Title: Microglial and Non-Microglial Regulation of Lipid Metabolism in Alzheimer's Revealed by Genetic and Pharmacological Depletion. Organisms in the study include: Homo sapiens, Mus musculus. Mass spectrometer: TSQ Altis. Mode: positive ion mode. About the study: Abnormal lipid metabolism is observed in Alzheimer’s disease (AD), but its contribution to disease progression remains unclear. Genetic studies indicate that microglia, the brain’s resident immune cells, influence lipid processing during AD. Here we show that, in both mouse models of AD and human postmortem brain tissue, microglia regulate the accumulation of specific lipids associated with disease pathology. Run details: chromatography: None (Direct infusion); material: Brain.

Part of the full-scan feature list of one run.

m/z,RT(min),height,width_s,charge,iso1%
955.3,5.35,2.3e5,3,-,-
702.1,5.35,2.1e5,4,-,-
890.9,5.35,1.8e5,6,-,-
972.4,5.36,2.5e5,42,-,-
642.0,5.36,2.4e5,3,-,-
652.8,5.36,2.4e5,23,-,-
952.8,5.36,2.3e5,10,1,96
997.5,5.36,2.2e5,7,-,-
867.1,5.36,2.0e5,5,-,-
623.3,5.38,3.0e5,11,-,-
659.1,5.38,2.9e5,14,-,-
616.9,5.38,2.8e5,4,-,-
963.6,5.38,2.4e5,16,-,-
672.7,5.38,2.4e5,18,-,-
616.0,5.38,2.3e5,17,-,-
933.7,5.38,2.3e5,19,-,-
918.0,5.38,2.2e5,13,-,-
960.2,5.38,2.1e5,12,-,-
969.6,5.38,2.0e5,29,-,-
634.9,5.38,2.0e5,10,-,-
702.9,5.39,3.1e5,25,-,-
675.0,5.39,2.7e5,6,-,-
666.9,5.39,2.4e5,13,-,-
623.7,5.39,2.3e5,12,-,-
715.8,5.39,2.2e5,5,-,-
689.1,5.39,2.2e5,33,-,-
943.1,5.39,1.9e5,16,-,-
671.8,5.39,1.8e5,10,-,-
915.9,5.39,1.7e5,6,-,-
727.5,5.40,2.9e5,272,-,-
871.0,5.40,2.6e5,11,-,-
656.8,5.40,2.5e5,9,-,-
909.2,5.40,2.3e5,6,-,-
918.8,5.40,2.2e5,14,-,-
990.0,5.40,1.8e5,12,-,-
977.2,5.40,1.7e5,6,-,-
975.5,5.42,2.6e5,39,-,-
719.9,5.42,1.4e5,4,-,-
880.8,5.43,2.8e5,10,-,-
614.6,5.43,2.5e5,15,-,-
974.1,5.43,2.1e5,14,1,94
956.2,5.43,2.0e5,10,-,-
874.8,5.44,2.9e5,24,-,-
610.2,5.44,2.9e5,7,-,-
713.9,5.44,2.5e5,15,-,-
625.6,5.44,2.5e5,25,-,-
980.2,5.44,2.1e5,9,-,-
677.0,5.44,1.9e5,7,-,-
900.4,5.46,2.7e5,6,-,-
906.7,5.46,2.5e5,5,-,-
997.1,5.46,2.2e5,6,-,-
858.8,5.46,2.1e5,10,-,-
633.0,5.46,1.9e5,8,-,-
613.8,5.47,2.6e5,18,-,-
942.1,5.47,2.5e5,7,-,-
699.2,5.47,2.5e5,9,-,-
912.2,5.47,2.4e5,22,-,-
617.3,5.47,2.4e5,19,-,-
904.2,5.47,2.2e5,5,-,-
686.6,5.48,3.0e5,25,-,-
614.9,5.48,2.2e5,16,-,-
633.9,5.50,2.4e5,14,-,-
903.2,5.50,2.3e5,4,-,-
715.1,5.50,1.9e5,6,-,-
875.5,5.51,2.5e5,10,-,-
704.3,5.51,2.4e5,13,-,-
868.8,5.51,2.4e5,4,-,-
973.0,5.51,2.4e5,7,-,-
938.9,5.51,2.3e5,7,-,-
933.4,5.51,2.3e5,25,-,-
658.0,5.51,2.0e5,30,-,-
608.7,5.52,2.8e5,7,-,-
702.5,5.52,2.4e5,13,-,-
957.1,5.52,2.0e5,9,-,-
920.0,5.52,1.8e5,9,-,-
982.2,5.52,1.6e5,6,-,-
978.1,5.52,1.2e5,10,-,-
684.0,5.54,2.9e5,12,-,-
902.1,5.54,2.8e5,18,-,-
650.2,5.54,2.3e5,5,-,-
859.2,5.54,2.3e5,8,-,-
892.0,5.54,2.2e5,10,-,-
897.9,5.54,2.2e5,10,-,-
728.0,5.54,1.6e5,8,-,-
657.4,5.55,2.8e5,21,-,-
939.6,5.55,2.6e5,12,-,-
889.9,5.55,2.4e5,14,-,-
619.6,5.55,2.4e5,29,-,-
644.9,5.55,2.3e5,5,-,-
960.2,5.55,2.1e5,11,-,-
677.5,5.56,2.6e5,19,-,-
907.1,5.56,2.5e5,5,-,-
983.8,5.56,2.4e5,7,-,-
648.9,5.58,2.9e5,6,-,-
906.6,5.58,2.8e5,16,-,-
920.8,5.58,2.7e5,19,-,-
718.0,5.58,2.5e5,24,-,-
676.1,5.58,2.3e5,19,-,-
965.8,5.58,2.3e5,7,-,-
616.8,5.58,2.1e5,8,-,-
